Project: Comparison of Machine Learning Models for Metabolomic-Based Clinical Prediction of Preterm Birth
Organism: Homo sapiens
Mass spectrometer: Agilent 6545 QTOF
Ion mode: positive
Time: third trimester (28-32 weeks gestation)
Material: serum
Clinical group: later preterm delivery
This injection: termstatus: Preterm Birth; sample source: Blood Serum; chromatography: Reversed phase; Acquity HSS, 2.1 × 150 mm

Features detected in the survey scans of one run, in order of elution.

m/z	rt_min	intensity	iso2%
230.248	7.43	8.7e2	-
223.049	7.43	6.8e2	-
574.173	7.43	6.5e2	-
259.136	7.43	6.4e2	-
351.208	7.43	5.1e2	-
339.219	7.43	3.3e3	-
349.204	7.43	3.3e3	-
461.268	7.43	3.2e3	-
107.966	7.43	2.8e3	-
230.144	7.43	2.6e3	-
57.069	7.43	2.2e3	-
240.129	7.43	2.1e3	-
355.194	7.43	2.1e3	-
190.001	7.43	1.6e3	-
248.117	7.43	1.4e3	-
356.195	7.43	1.3e3	-
325.092	7.43	1.3e3	-
349.155	7.43	1.3e3	-
512.203	7.43	1.3e3	-
475.256	7.43	1.2e3	-
183.069	7.43	1.2e3	-
366.181	7.43	9.8e2	-
369.188	7.43	9.3e2	-
220.162	7.43	8.7e2	-
140.068	7.43	8.6e2	-
321.084	7.43	8.4e2	-
145.122	7.43	7.6e2	-
488.225	7.43	7.0e2	-
623.229	7.43	6.3e2	-
287.132	7.43	5.6e2	-
359.184	7.43	5.6e2	-
260.931	7.43	5.4e2	-
188.000	7.44	3.5e3	-
247.121	7.44	3.3e3	-
481.273	7.44	2.7e3	-
371.098	7.44	2.6e3	-
388.088	7.44	2.1e3	-
365.124	7.44	1.9e3	27
405.078	7.44	1.6e3	-
319.082	7.44	1.4e3	-
456.282	7.44	9.4e2	-
243.941	7.44	8.6e2	-
606.239	7.44	8.1e2	-
191.996	7.44	7.1e2	-
357.193	7.44	7.0e2	-
376.184	7.44	6.4e2	-
511.232	7.44	6.4e2	-
456.074	7.44	5.5e2	-
90.976	7.44	5.4e2	-
326.118	7.44	5.3e2	-
245.620	7.44	5.9e2	-
109.101	7.45	1.6e3	-
112.991	7.45	8.2e2	-
129.057	7.45	8.0e2	-
374.165	7.45	6.7e2	-
226.951	7.45	5.2e2	-
313.097	7.46	9.0e2	-
276.156	7.46	6.4e2	-
251.125	7.46	3.4e3	-
325.164	7.46	7.4e2	-
150.572	7.46	5.2e2	-
318.075	7.47	1.5e3	-
170.083	7.47	2.4e3	-
245.115	7.47	2.2e3	-
313.197	7.47	1.3e3	-
289.139	7.47	7.0e2	-
175.079	7.48	1.3e3	-
279.155	7.48	1.2e3	-
369.223	7.48	7.6e2	-
385.182	7.48	6.7e2	-
281.135	7.48	1.0e3	-
315.177	7.48	7.6e2	-
353.192	7.48	5.7e2	-
290.268	7.49	1.1e3	-
282.113	7.49	7.3e2	-
359.203	7.49	8.9e2	-
293.135	7.50	1.9e3	-
261.145	7.50	9.2e2	-
259.131	7.50	6.5e2	-
311.145	7.51	8.8e2	-
223.168	7.51	5.6e2	-
233.151	7.51	5.3e2	-
249.145	7.52	1.9e3	-
277.140	7.52	1.1e3	-
247.129	7.52	2.2e3	-
293.171	7.52	1.7e3	-
243.158	7.52	8.9e2	-
205.120	7.52	6.9e2	-
211.130	7.53	2.5e3	-
217.120	7.53	7.2e2	-
403.229	7.53	7.0e2	-
295.187	7.53	1.1e3	-
462.279	7.54	2.4e3	-
179.104	7.54	6.4e2	-
506.305	7.55	2.0e3	-
337.161	7.55	9.8e2	-
484.794	7.55	1.1e3	-
295.151	7.55	9.7e2	-
528.819	7.55	9.0e2	-
594.357	7.55	6.7e2	-
429.274	7.55	6.0e2	-
440.266	7.56	2.8e3	-
418.253	7.56	2.4e3	-
396.240	7.56	2.1e3	-
462.781	7.56	1.4e3	-
550.331	7.56	1.4e3	-
374.226	7.56	1.2e3	-
367.209	7.56	6.1e2	-
681.437	7.57	1.2e3	-
572.344	7.57	1.1e3	-
451.288	7.57	5.9e2	-
484.292	7.57	2.4e3	-
506.806	7.57	1.2e3	-
769.490	7.57	7.7e2	-
813.516	7.57	5.2e2	-
637.411	7.58	1.1e3	-
440.767	7.58	1.3e3	-
259.093	7.58	1.1e3	-
725.464	7.58	1.0e3	-
219.135	7.58	9.2e2	-
528.318	7.59	1.6e3	-
374.727	7.59	5.1e2	-
158.154	7.59	3.1e3	-
418.754	7.60	1.1e3	-
191.104	7.60	5.7e2	-
302.214	7.60	3.0e3	-
221.151	7.60	5.9e2	-
239.125	7.61	2.1e3	-
593.385	7.61	8.9e2	-
199.132	7.61	7.5e2	-
405.250	7.61	5.4e2	-
148.562	7.62	7.0e2	-
311.182	7.62	1.2e3	-
239.162	7.62	6.9e2	-
225.128	7.65	1.2e3	-
238.141	7.65	8.8e2	-
491.281	7.65	5.7e2	-
286.143	7.67	2.4e3	-
249.109	7.67	5.9e2	-
549.355	7.68	8.3e2	-
132.004	7.68	1.8e3	-
341.182	7.68	6.3e2	-
277.140	7.69	2.6e3	-
315.215	7.69	1.7e3	-
548.339	7.69	1.7e3	-
181.122	7.70	8.6e2	-
203.104	7.71	2.1e3	-
343.294	7.71	9.9e2	-
228.196	7.72	3.6e3	-
285.257	7.72	3.5e3	-
89.507	7.72	3.3e3	-
541.272	7.72	6.2e2	-
469.268	7.72	6.1e2	-
425.242	7.72	5.5e2	-
279.155	7.72	2.7e3	-
231.063	7.72	2.1e3	-
519.293	7.72	9.2e2	-
206.117	7.72	8.8e2	-
163.039	7.72	6.5e2	-
447.255	7.72	5.5e2	-
253.140	7.73	3.6e3	-
268.187	7.73	1.5e3	-
288.645	7.73	6.4e2	-
289.200	7.74	1.2e3	-
237.146	7.74	1.0e3	-
259.093	7.74	3.3e3	-
184.591	7.74	7.0e2	-
297.166	7.74	6.8e2	-
208.133	7.75	1.5e3	-
271.189	7.75	1.4e3	-
213.128	7.75	1.1e3	-
180.101	7.76	8.1e2	-
223.167	7.76	6.9e2	-
329.193	7.76	6.1e2	-
429.246	7.76	5.5e2	-
122.964	7.79	5.7e2	-
333.165	7.79	5.4e2	-
68.993	7.79	1.9e3	-
255.167	7.79	1.9e3	-
316.187	7.79	5.3e2	-
170.154	7.80	5.5e2	-
281.171	7.80	1.0e3	-
307.150	7.81	7.0e2	-
172.169	7.82	1.6e3	-
313.197	7.82	5.1e2	-
405.187	7.83	1.1e3	-
255.192	7.83	7.8e2	-
208.065	7.84	6.3e2	-
180.136	7.84	2.9e3	-
242.284	7.84	6.1e2	-
224.603	7.85	8.2e2	-
119.067	7.85	6.4e2	-
139.581	7.85	5.7e2	-
359.182	7.85	5.4e2	-
351.215	7.85	2.1e3	-
391.208	7.86	3.4e3	-
209.114	7.86	8.2e2	-
251.124	7.86	1.4e3	-
109.101	7.86	1.2e3	-
483.255	7.86	1.1e3	-
